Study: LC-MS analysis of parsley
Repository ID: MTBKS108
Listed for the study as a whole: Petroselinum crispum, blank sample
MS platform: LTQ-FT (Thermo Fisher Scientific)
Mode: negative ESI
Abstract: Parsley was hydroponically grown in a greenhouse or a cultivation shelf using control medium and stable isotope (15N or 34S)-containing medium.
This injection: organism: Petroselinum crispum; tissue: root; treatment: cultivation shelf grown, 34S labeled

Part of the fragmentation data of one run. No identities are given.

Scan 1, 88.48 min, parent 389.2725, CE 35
343.1785|3,
371.3100|100,
372.3533|14,
373.3882|12

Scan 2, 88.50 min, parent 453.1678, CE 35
175.0335|26,
313.1716|3,
339.2839|3,
355.2652|13,
399.1018|7,
407.3584|100,
435.1162|6

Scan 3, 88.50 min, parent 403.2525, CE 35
152.0847|12,
152.9022|11,
311.3510|6,
313.2244|17,
319.2178|5,
323.0187|4,
333.0155|9,
339.3923|100,
341.2954|11,
343.1224|6,
348.1704|4,
356.7734|28,
357.3979|81,
359.4406|28,
367.3572|34,
369.2874|18,
371.4183|7,
372.3902|19,
376.1337|7,
384.7666|32,
385.4214|41,
387.4174|54

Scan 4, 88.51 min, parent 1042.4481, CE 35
463.1938|8,
506.2198|35,
542.3867|66,
683.3054|15,
722.4353|17,
740.6180|44,
756.1954|10,
784.5128|28,
800.1989|82,
800.8070|38,
808.4730|30,
904.1934|18,
934.8395|22,
957.9934|100,
968.5260|17,
984.9739|9,
998.3936|19,
1024.4958|29

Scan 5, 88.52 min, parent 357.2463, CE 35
185.2324|2,
201.1723|5,
229.2249|4,
255.2225|4,
257.3174|4,
271.2784|4,
285.2997|10,
297.2428|3,
299.2562|5,
301.3001|3,
311.0836|4,
313.2769|14,
315.2493|3,
323.3271|14,
339.3178|100,
341.3578|11

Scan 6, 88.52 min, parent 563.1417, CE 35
269.1212|100,
413.3631|6,
431.1483|23,
443.2310|8,
516.6292|4,
544.7191|3,
545.3961|3

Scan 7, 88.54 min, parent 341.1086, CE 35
100.8907|9,
113.0264|11,
119.0395|10,
131.0105|5,
140.8406|7,
143.0165|12,
160.8142|17,
179.0641|83,
191.1068|5,
198.9109|8,
209.0456|5,
241.2161|4,
268.2379|4,
281.0528|3,
283.2848|5,
285.0065|9,
295.1379|7,
313.3181|4,
321.1666|4,
322.3461|23,
323.2610|100,
325.3725|28

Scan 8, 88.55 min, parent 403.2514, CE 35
135.1286|9,
149.0433|27,
185.0050|6,
231.1490|10,
232.9911|5,
263.1284|9,
272.7945|8,
289.2574|5,
295.2074|8,
313.3415|8,
329.2238|8,
339.3598|80,
341.7044|10,
357.0086|74,
359.1144|17,
360.9261|4,
367.6669|18,
371.2258|8,
383.1012|5,
384.9917|100,
385.6577|34,
387.3980|92

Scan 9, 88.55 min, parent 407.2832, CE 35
329.3845|2,
343.3995|5,
389.3529|100

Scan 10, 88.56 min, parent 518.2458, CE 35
199.8488|8,
265.2066|17,
317.0773|7,
371.3442|6,
372.0568|46,
387.0745|9,
431.1514|9,
434.5152|9,
436.1976|12,
463.1328|9,
466.2697|12,
472.4290|17,
476.3273|7,
477.5682|8,
482.3291|41,
486.4858|10,
499.5461|19,
500.5865|49,
501.5980|100,
502.5113|8,
503.4715|63,
513.3329|10

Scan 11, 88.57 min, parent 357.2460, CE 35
187.2299|3,
201.0459|5,
203.2244|2,
215.0612|3,
229.2086|5,
257.2271|5,
271.2564|6,
273.2844|2,
283.0782|3,
285.2408|12,
297.2563|2,
299.2676|6,
311.1766|3,
313.2997|12,
321.3191|3,
323.1458|12,
329.3427|4,
339.3095|100,
341.3129|14

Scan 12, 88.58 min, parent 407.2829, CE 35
343.3896|5,
389.3547|100
